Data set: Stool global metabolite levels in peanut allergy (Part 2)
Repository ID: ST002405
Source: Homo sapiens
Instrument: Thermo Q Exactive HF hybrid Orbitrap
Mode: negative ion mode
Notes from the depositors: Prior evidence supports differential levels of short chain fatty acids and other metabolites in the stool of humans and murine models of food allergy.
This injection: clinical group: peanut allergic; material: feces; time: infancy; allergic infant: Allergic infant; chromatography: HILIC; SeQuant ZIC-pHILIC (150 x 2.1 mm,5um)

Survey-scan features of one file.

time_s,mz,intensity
567,100.039,1.8e5
567,353.120,1.2e5
567,190.071,1.2e5
567,207.033,1.1e5
567,143.034,1.0e5
567,87.008,9.9e4
567,171.040,8.6e4
567,123.901,5.7e4
567,90.027,5.3e4
567,302.135,5.2e4
567,437.178,4.9e4
567,188.024,4.6e4
567,269.070,4.4e4
568,103.039,8.7e4
568,285.083,5.2e4
568,293.069,4.8e4
570,121.029,1.4e5
570,396.162,7.5e4
570,401.156,7.4e4
570,123.901,6.6e4
570,437.124,6.5e4
570,121.050,5.8e4
570,198.077,5.3e4
570,235.170,5.3e4
570,166.956,4.8e4
570,367.030,4.4e4
570,491.199,4.1e4
570,389.130,4.1e4
570,352.125,4.0e4
571,175.072,2.3e5
571,202.048,2.0e5
571,107.539,1.2e5
571,305.081,7.9e4
571,205.083,7.5e4
571,117.019,6.1e4
571,180.110,5.8e4
571,364.106,4.9e4
571,287.098,4.7e4
573,164.071,9.2e4
573,365.033,6.3e4
573,134.658,5.6e4
573,135.402,5.5e4
574,300.350,2.4e5
574,294.088,1.3e5
574,299.099,6.1e4
574,91.039,5.6e4
576,115.076,6.8e4
576,80.011,6.7e4
576,98.024,4.4e4
577,117.055,1.0e5
577,313.023,6.9e4
577,197.030,6.3e4
577,445.115,5.5e4
577,122.085,4.6e4
577,287.071,4.1e4
578,93.034,1.3e5
578,144.030,6.9e4
578,91.039,5.8e4
578,96.976,5.6e4
578,180.109,5.5e4
578,166.050,5.2e4
578,92.021,5.1e4
578,131.034,5.0e4
578,219.099,4.8e4
580,325.114,2.6e5
580,300.352,1.7e5
580,121.029,1.2e5
580,236.077,1.1e5
580,132.030,1.1e5
580,396.151,9.1e4
580,333.109,5.9e4
580,134.961,5.2e4
580,89.038,5.0e4
580,166.013,4.9e4
580,444.084,4.5e4
580,246.109,4.5e4
581,250.075,2.8e5
581,173.081,1.8e5
581,182.031,1.4e5
581,115.076,7.5e4
581,115.039,5.4e4
581,343.089,5.3e4
581,335.159,5.2e4
581,458.117,5.0e4
581,94.996,4.6e4
581,122.024,4.0e4
583,132.066,2.2e5
583,178.054,7.2e4
583,101.060,7.2e4
583,111.019,6.9e4
583,222.978,5.9e4
583,332.146,4.6e4
583,74.990,4.2e4
583,93.018,4.1e4
585,117.055,1.0e5
585,166.510,6.4e4
585,167.533,5.9e4
585,124.014,5.2e4
585,165.055,4.8e4
585,228.995,4.7e4
586,388.111,2.8e5
586,357.031,2.6e5
586,207.051,2.6e5
586,117.074,1.3e5
586,243.098,1.3e5
586,323.098,1.2e5
586,336.046,1.1e5
586,284.082,7.7e4
586,262.039,4.7e4
586,124.015,4.2e4
587,166.037,2.3e5
587,428.141,5.8e4
587,76.969,5.5e4
587,230.016,5.4e4
587,140.034,5.0e4
587,171.029,4.8e4
587,94.963,4.8e4
587,334.938,4.8e4
587,117.019,4.7e4
587,174.985,4.6e4
587,121.050,4.3e4
587,331.053,4.1e4
588,300.350,2.3e5
588,165.077,1.0e5
588,128.035,6.0e4
588,131.090,5.8e4
588,159.077,4.0e4
590,189.040,1.7e5
590,384.115,9.4e4
590,103.039,6.6e4
590,129.055,5.6e4
590,171.029,5.6e4
590,131.034,4.0e4
590,233.154,3.9e4
591,339.074,2.7e5
591,309.063,1.4e5
591,221.045,9.2e4
591,135.066,8.2e4
591,228.062,5.3e4
591,164.064,5.2e4
591,92.021,4.1e4
592,331.088,1.9e5
592,193.071,1.4e5
592,301.078,8.7e4
592,338.077,7.2e4
592,258.182,4.0e4
594,233.066,9.4e4
594,164.071,8.5e4
594,75.008,7.3e4
594,323.079,5.0e4
594,148.043,4.6e4
595,143.107,1.8e5
595,115.076,7.8e4
595,131.034,5.5e4
595,147.029,4.6e4
595,98.024,3.9e4
597,95.979,8.7e4
597,135.065,6.0e4
597,149.012,5.4e4
597,152.082,3.9e4
598,172.061,1.0e5
598,169.011,5.5e4
600,370.135,2.5e5
600,93.034,1.5e5
600,251.077,1.3e5
600,188.056,1.0e5
600,117.055,9.9e4
600,384.151,7.4e4
600,83.013,6.2e4
600,548.184,5.4e4
600,113.024,5.4e4
600,103.998,5.3e4
600,472.241,5.2e4
600,160.061,5.1e4
600,129.055,5.0e4
600,201.088,4.9e4
600,96.976,4.6e4
600,244.130,4.3e4
600,316.151,4.2e4
600,346.162,4.0e4
601,142.050,3.0e5
601,164.038,2.9e5
601,382.135,1.9e5
601,463.167,1.0e5
601,140.035,9.1e4
601,345.104,7.1e4
601,291.066,5.7e4
601,315.093,5.6e4
601,160.061,4.0e4
601,115.039,4.0e4
603,123.901,9.8e4
603,117.074,8.2e4
603,128.071,7.9e4
603,394.183,5.4e4
603,111.008,5.0e4
605,493.178,2.4e5
605,206.049,1.4e5
605,212.067,1.3e5
605,349.111,9.9e4
605,180.059,9.0e4
